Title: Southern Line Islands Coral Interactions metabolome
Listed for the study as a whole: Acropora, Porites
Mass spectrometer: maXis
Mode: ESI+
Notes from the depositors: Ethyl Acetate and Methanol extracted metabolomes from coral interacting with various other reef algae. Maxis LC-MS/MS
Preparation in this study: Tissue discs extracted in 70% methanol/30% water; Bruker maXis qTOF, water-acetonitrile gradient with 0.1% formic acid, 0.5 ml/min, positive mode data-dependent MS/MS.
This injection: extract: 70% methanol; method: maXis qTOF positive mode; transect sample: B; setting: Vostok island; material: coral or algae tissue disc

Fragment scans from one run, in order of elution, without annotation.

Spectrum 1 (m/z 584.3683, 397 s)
strong (>30%): 527.293 526.287 525.284 184.076
medium (5-30%): 481.261 425.282 419.237 400.884 383.366 369.129 319.165 301.037 277.150 187.110 175.059 126.065 108.093 93.073

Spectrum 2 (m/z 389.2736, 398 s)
strong (>30%): 358.877 356.287 301.054 215.141 158.040 153.103 149.022 145.098
medium (5-30%): 350.868 331.184 316.996 307.138 263.124 253.129 182.938 174.975 163.150 147.131

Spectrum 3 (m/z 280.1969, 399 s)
strong (>30%): 225.133 224.128 211.018 184.072 168.039 156.089 140.982 136.931 112.992 109.097 89.058
medium (5-30%): 262.089 250.152 213.928 206.040 175.979 162.951 105.106

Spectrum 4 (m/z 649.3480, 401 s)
strong (>30%): 389.305 315.267
medium (5-30%): 647.374 496.783 425.256 391.310 367.173 325.957 305.758 293.187 252.983 243.215 203.174 181.163 161.132 155.012 141.148 104.119

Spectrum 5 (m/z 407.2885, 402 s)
strong (>30%): 389.271 221.107 198.966 108.083
medium (5-30%): 405.230 388.309 388.275 345.269 283.019 250.152 229.997 223.124 184.119 152.072 133.101 131.086 96.079 96.048

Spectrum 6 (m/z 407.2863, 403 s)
strong (>30%): 389.264 319.182 318.182 156.063
medium (5-30%): 390.270 388.274 276.968 260.156 222.021 208.098 192.948 171.074 165.075 155.015 149.137 147.037 138.095 95.083

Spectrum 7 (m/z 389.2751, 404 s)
strong (>30%): 387.203 312.037 295.164 264.728 233.044 210.966 207.131 205.116 196.101 194.194 190.026 166.082 151.144 149.042 147.119 140.053 109.102 104.108

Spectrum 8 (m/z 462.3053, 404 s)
strong (>30%): 420.256 419.252 400.187 390.334 387.211 350.175 335.837 331.195 321.281 263.286 176.894 168.078 165.070 164.046 150.074 146.002 143.086 104.106

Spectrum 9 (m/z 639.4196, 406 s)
strong (>30%): 610.423 547.174 514.740 505.351 504.327 502.330 491.862 454.006 445.259 406.325 397.186 339.113 295.088 281.140 236.891 235.120 179.068 104.107

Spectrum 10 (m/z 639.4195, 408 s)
strong (>30%): 615.212 610.444 595.244 529.140 513.765 506.339 504.346 462.951 445.269 392.369 372.217 361.206 287.078 251.138 220.939 177.087 158.090 104.105

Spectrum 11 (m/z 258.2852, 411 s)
strong (>30%): 184.074 162.948 136.930 118.921 104.103
medium (5-30%): 192.954 172.955 163.952 162.965 154.946 145.084 135.922 127.072 127.036 104.137 97.067 95.085 63.958

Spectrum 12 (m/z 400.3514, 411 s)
strong (>30%): 361.184 322.059 298.989 289.160 270.927 257.253 205.036 192.995 173.137 173.098 144.103 133.103 132.103 109.102 107.094 105.075 103.039 95.085

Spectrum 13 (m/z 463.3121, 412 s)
strong (>30%): 463.306
medium (5-30%): 461.381 383.144 351.223 335.159 321.153 285.355 275.133 265.218 250.035 243.116 213.105 209.126 188.068 168.104 168.078 161.037 150.070

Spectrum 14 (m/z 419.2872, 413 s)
strong (>30%): 417.265 343.197 321.150 293.134 221.057 177.093 171.064 146.988 141.090 109.093
medium (5-30%): 330.276 307.143 277.267 277.167 262.163 210.966 135.116 121.087

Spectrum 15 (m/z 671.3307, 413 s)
strong (>30%): 491.251 390.309 389.303 283.018 269.216 184.071
medium (5-30%): 624.295 509.257 493.201 492.260 489.176 429.299 399.284 357.064 349.269 299.159 199.078 143.117

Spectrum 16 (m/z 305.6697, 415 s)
strong (>30%): 305.668 262.160 240.106 224.116 216.987 198.049 184.074 171.111 162.941 133.062 127.072 118.919 109.097 104.108 91.055
medium (5-30%): 219.067 121.014 112.992

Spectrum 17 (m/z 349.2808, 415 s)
strong (>30%): 293.209 179.144 165.126 135.115 123.082
medium (5-30%): 335.046 275.218 265.204 221.191 217.941 191.177 163.147 162.043 137.096 134.099 124.092 121.100 109.066

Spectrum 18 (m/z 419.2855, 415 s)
strong (>30%): 399.251 389.281 355.157 321.147 287.922 284.212 259.242 258.230 256.315 233.110 221.049 194.999 182.954 182.083 156.067 146.979 143.070 141.096

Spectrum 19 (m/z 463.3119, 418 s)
strong (>30%): 419.181 410.409 407.218 373.175 365.154 363.321 360.950 348.911 339.312 270.109 261.145 258.193 249.853 240.100 225.068 194.131 163.112 111.083

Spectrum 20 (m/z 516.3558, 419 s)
strong (>30%): 459.286 458.266 457.271 104.106
medium (5-30%): 441.432 432.339 431.214 414.759 395.238 377.710 344.793 329.091 276.092 236.141 184.079 182.089 164.996 146.984

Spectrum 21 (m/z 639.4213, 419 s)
strong (>30%): 610.438 584.227 570.350 511.270 506.672 447.327 388.285 382.207 374.707 372.261 371.167 365.138 313.136 277.181 270.319 252.971 244.139 173.092

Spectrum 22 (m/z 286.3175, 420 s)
strong (>30%): 284.336 239.000 205.926 198.035 192.934 185.076 184.074 180.968 172.951 162.947 151.004 147.939 145.057 132.157 131.003 129.131 112.993 106.065

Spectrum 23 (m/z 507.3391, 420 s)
strong (>30%): 505.325 459.827 446.275 436.204 391.815 360.988 306.863 305.143 285.049 270.311 269.007 205.016 191.106 184.077 153.056 144.064 139.009 104.107

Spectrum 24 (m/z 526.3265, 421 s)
strong (>30%): 354.300 342.308 341.307 270.315 252.025 236.154 184.074
medium (5-30%): 439.293 419.233 381.172 371.266 287.315 267.273 173.018 121.058 111.044 106.051 97.102

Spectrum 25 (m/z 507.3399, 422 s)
strong (>30%): 505.409 505.337 445.255 441.779 394.225 393.163 297.126 290.210 275.164 252.035 223.086 222.127 204.948 155.057 140.145 133.099 130.128 104.104

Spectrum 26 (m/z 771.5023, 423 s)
strong (>30%): 681.182 659.294 644.047 522.828 511.332 503.259 420.917 420.742 406.293 373.239 370.953 350.175 335.144 333.256 333.201 317.188 291.221 104.104

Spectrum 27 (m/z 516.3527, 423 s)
strong (>30%): 459.284 458.271 457.267 146.982 105.114
medium (5-30%): 447.292 422.822 417.084 309.217 291.227 283.217 277.110 272.317 249.179 224.128 171.108 164.987 104.122

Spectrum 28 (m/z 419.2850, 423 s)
strong (>30%): 417.393 417.157 416.742 406.482 402.286 377.307 371.235 357.246 357.197 343.197 324.349 305.209 303.189 285.812 277.319 225.106 155.007 145.945

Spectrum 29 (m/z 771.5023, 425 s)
strong (>30%): 741.243 665.492 625.180 562.301 561.768 497.258 468.436 460.270 403.282 389.254 388.249 374.190 367.212 335.210 301.133 279.152 184.067 116.078

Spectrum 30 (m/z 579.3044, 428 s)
strong (>30%): 301.142
medium (5-30%): 512.292 500.481 392.011 351.189 317.163 302.147 298.112 297.240 270.315 247.950 241.227 238.053 186.117 184.083 134.104 104.110 95.087

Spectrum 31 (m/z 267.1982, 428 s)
strong (>30%): 235.145 221.934 219.088 198.141 181.066 172.067 169.011 166.061 165.134 146.051 141.979 138.084 136.921 136.075 136.052 135.118 133.100 110.886

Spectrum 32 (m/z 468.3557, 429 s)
strong (>30%): 327.318 312.326 295.318 294.314 173.021 155.010
medium (5-30%): 448.284 443.306 420.181 373.208 347.212 313.173 291.115 272.158 239.129 179.068 124.010 111.119

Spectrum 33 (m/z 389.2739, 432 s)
strong (>30%): 387.267 387.205 371.242 349.270 294.320 278.132 276.124 264.997 244.159 194.114 176.112 149.022 136.926 134.099 133.087 121.105 118.922 95.081

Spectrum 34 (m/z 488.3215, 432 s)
strong (>30%): 447.284 445.268 176.992
medium (5-30%): 464.263 448.289 446.268 439.334 429.275 427.254 383.155 368.322 367.316 365.303 365.137 308.944 294.313 195.005 136.928

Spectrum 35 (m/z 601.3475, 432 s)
strong (>30%): 341.305
medium (5-30%): 531.248 418.340 377.276 354.789 343.333 343.306 342.307 335.075 323.256 312.308 268.274 207.099 173.024 155.011 127.146 109.076 98.984

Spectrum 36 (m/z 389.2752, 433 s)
strong (>30%): 387.238 386.290 380.973 353.198 256.041 254.083 219.165 205.093 199.159 195.984 188.165 177.119 175.048 169.026 163.099 149.021 123.114 111.012

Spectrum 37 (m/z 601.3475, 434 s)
strong (>30%): 341.305
medium (5-30%): 545.151 423.203 417.344 408.917 395.099 379.316 375.253 341.183 339.188 333.278 332.214 311.183 308.933 110.110 109.101 104.108 98.984

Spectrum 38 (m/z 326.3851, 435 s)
strong (>30%): 281.137 255.109 238.957 224.951 224.155 208.108 192.951 186.222 185.041 184.202 184.059 171.116 135.118 133.096 126.103 123.132 107.086 104.066

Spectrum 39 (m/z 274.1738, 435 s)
strong (>30%): 154.941 136.931 118.918
medium (5-30%): 254.010 242.053 224.981 213.003 201.088 200.011 192.956 183.984 172.949 172.091 162.097 160.083 150.953 136.049 77.057

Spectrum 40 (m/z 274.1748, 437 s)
strong (>30%): 136.931
medium (5-30%): 254.299 254.064 230.991 224.993 197.156 194.973 190.966 157.090 154.942 148.115 145.103 145.031 138.920 135.077 131.086 118.917 91.053

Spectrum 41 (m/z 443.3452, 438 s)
strong (>30%): 419.188 405.231 401.180 388.225 376.175 296.043 293.208 259.127 255.153 232.127 200.981 166.128 165.092 146.008 137.098 136.933 122.982 109.106

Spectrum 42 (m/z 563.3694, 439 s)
strong (>30%): 293.172
medium (5-30%): 561.391 448.274 321.174 297.241 295.179 294.173 269.167
weak (<5%): 545.342 520.271 412.714 359.322 299.967 291.216 288.284 261.181 118.922 118.114

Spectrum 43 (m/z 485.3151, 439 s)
strong (>30%): 445.268
medium (5-30%): 446.272 427.256 176.991 145.999
weak (<5%): 483.354 479.269 479.230 469.221 452.722 401.167 398.175 379.196 361.653 325.691 293.174 195.004 124.119

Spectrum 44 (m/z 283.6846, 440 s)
strong (>30%): 267.990 258.042 244.029 240.995 226.015 214.940 207.991 183.094 170.060 158.970 138.962 135.099 130.028 123.119 104.108 97.104 91.053 52.930

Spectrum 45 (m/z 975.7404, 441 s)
strong (>30%): 511.393 510.390
medium (5-30%): 653.355 635.379 532.362 512.390 494.325 466.325 463.299 425.307 411.829 407.370 390.295 350.190 347.147 346.268 220.026 104.110

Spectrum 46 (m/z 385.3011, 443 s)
strong (>30%): 371.281 371.242 365.718 348.913 338.241 326.197 294.890 283.133 216.095 194.124 192.971 184.064 164.914 153.051 149.095 149.029 148.107 118.086

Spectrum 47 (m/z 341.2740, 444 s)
strong (>30%): 317.003 299.949 283.257 283.159 255.990 239.200 239.150 225.130 219.097 210.972 180.962 167.104 141.141 133.061 119.084 105.073 104.107 98.026

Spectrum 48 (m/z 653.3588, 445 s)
strong (>30%): 651.230 649.381 636.316 635.336 593.327 567.182 549.331 549.154 505.184 473.289 419.677 378.297 373.285 207.133 206.100 157.103 124.077 104.109

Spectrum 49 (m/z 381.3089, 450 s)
strong (>30%): 331.269 313.250 268.186 181.120 179.143 137.129 133.102 123.078
medium (5-30%): 363.286 303.266 254.994 241.199 234.224 211.064 147.116 137.098 126.060 123.114

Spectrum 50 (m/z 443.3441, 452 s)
strong (>30%): 419.175 406.273 382.159 345.320 341.186 319.176 296.252 285.156 279.163 234.166 229.982 229.095 194.047 178.850 178.129 169.135 135.120 95.087

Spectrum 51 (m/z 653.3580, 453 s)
strong (>30%): 575.309 549.334 503.772 489.376 388.250 376.249 358.703 353.191 333.172 329.267
medium (5-30%): 594.330 552.167 549.175 514.844 442.950 375.307 304.031 281.130

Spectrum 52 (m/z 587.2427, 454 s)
strong (>30%): 584.409 556.788 545.244 543.138 542.320 527.221 488.316 483.173 448.307 418.263 331.192 327.173 314.115 311.155 250.268 207.096 198.116 107.084

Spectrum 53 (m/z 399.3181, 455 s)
strong (>30%): 367.212 355.251 348.063 342.195 286.310 251.125 250.174 242.288 218.194 215.141 201.108 201.071 199.086 164.184 125.057 109.107 107.963 96.093

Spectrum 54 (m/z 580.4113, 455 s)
strong (>30%): 174.114
medium (5-30%): 578.338 577.397 519.293 482.807 436.777 377.091 346.209 317.823 291.116 264.278 253.110 195.096 151.117 149.139 137.063 104.108 97.071

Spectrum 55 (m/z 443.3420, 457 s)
strong (>30%): 441.353 427.297 376.321 355.068 333.308 333.188 329.214 322.875 320.123 310.181 304.202 261.118 228.154 210.906 189.013 111.075 107.088 103.017

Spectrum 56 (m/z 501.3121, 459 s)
strong (>30%): 499.347 484.292 451.060 433.195 340.111 309.676 238.143 215.062 205.159 199.145 191.177 189.056 180.085 175.157 143.082 131.091 121.109 113.002

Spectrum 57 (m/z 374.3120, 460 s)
strong (>30%): 372.368 341.184 317.156 316.223 306.786 291.106 277.071 208.091 193.081 179.142 172.138 159.120 144.093 140.987 136.057 132.102 125.099 120.121

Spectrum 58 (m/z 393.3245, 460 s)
strong (>30%): 331.250 327.194 276.195 262.171 251.044 249.102 236.162 177.093 171.170 161.090 150.090 139.080 137.078 125.094 111.088 111.029 104.902 91.055

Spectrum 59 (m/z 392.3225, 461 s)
strong (>30%): 276.193 262.177 181.085 149.023
medium (5-30%): 377.246 303.896 276.085 228.070 174.089 161.110 151.119 149.064 145.100 143.086 137.080 121.102 108.044 98.980

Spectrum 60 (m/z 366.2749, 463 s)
strong (>30%): 212.123 201.091 198.074 195.125 194.118 183.140 180.152 176.110 167.105 149.098 148.111 134.095 133.090 125.062 123.090 121.101 107.088 96.046

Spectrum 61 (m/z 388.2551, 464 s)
strong (>30%): 341.179 328.224 276.122 216.102 194.119 176.107 148.113
medium (5-30%): 277.123 212.151 208.117 167.110 160.076 159.975 159.080 149.097 134.098 121.103 91.053

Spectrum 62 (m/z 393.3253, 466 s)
strong (>30%): 262.181
medium (5-30%): 383.040 375.235 347.221 263.178 253.098 232.136 207.076 179.106 164.104 152.063 151.031 136.933 129.023 124.055 119.080 110.108 102.043

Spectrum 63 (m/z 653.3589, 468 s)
strong (>30%): 637.261 635.332 593.321 576.308 575.316 531.382 527.334 323.186 313.191 308.175 305.207 267.116 263.131 243.104 237.084 173.129 156.107 149.100

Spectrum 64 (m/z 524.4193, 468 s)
strong (>30%): 522.592 522.385 522.300 450.244 431.155 408.246 389.317 303.112 284.323 279.961 249.145 235.142 197.050 184.074 155.089 134.980 128.165 104.109

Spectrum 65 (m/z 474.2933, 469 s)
strong (>30%): 416.186 414.264 363.168 351.159 329.145 325.228 323.157 302.136 290.179 238.143 220.133 202.121 187.020 182.110 181.112 148.130 148.113 147.118

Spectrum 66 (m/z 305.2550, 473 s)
strong (>30%): 291.099 210.060 159.118 148.120 144.091 136.928 133.099 125.121 121.107 117.070 105.071 95.087
medium (5-30%): 226.090 161.133 154.955 151.110 136.117 109.106

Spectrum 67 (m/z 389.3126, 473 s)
strong (>30%): 389.308 347.247 344.199 343.189 343.077 329.134 310.072 279.259 268.929 266.974 239.160 175.112 153.019 150.030 149.024 139.073 135.054 115.060

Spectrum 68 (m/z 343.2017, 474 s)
strong (>30%): 284.236 255.083 238.815 235.133 224.071 223.030 205.056 181.981 181.080 169.021 162.097 161.067 155.077 155.040 148.042 145.033 139.004 107.085

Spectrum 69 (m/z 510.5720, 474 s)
strong (>30%): 507.350 507.288 492.545 453.197 430.278 426.322 397.202 358.696 342.714 317.039 314.189 307.163 282.316 254.284 249.164 247.139 228.084 205.073

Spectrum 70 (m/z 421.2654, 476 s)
strong (>30%): 153.054
medium (5-30%): 419.280 392.318 361.235 347.224 309.135 253.076 249.109 244.063 191.081 171.064 136.052 135.044 134.106 125.058 123.038 112.122 107.085

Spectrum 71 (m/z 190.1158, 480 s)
strong (>30%): 183.113 181.053 175.026 165.026 163.857 153.030 147.078 137.026 136.826 133.099 132.049 120.999 115.053 110.981 107.086 107.020 99.131 97.968

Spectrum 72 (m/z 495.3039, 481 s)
strong (>30%): 491.242 435.239 407.269 381.147 380.294 327.119 279.208 250.079 237.111 185.079 183.067 181.133 177.090 171.136 167.077 164.924 137.096 111.079

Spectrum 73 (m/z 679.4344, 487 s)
strong (>30%): 639.751 621.355 449.230 431.238 403.331 403.280 376.227 375.233 371.228 354.239 349.213 328.308 262.160 226.078 184.073 181.157 163.074 157.091

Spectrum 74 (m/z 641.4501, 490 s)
strong (>30%): 638.729 599.058 518.486 453.222 379.208 303.205 288.926 287.136 273.178 260.166 244.163 233.177 211.105 199.151 194.860 194.119 173.105 133.089
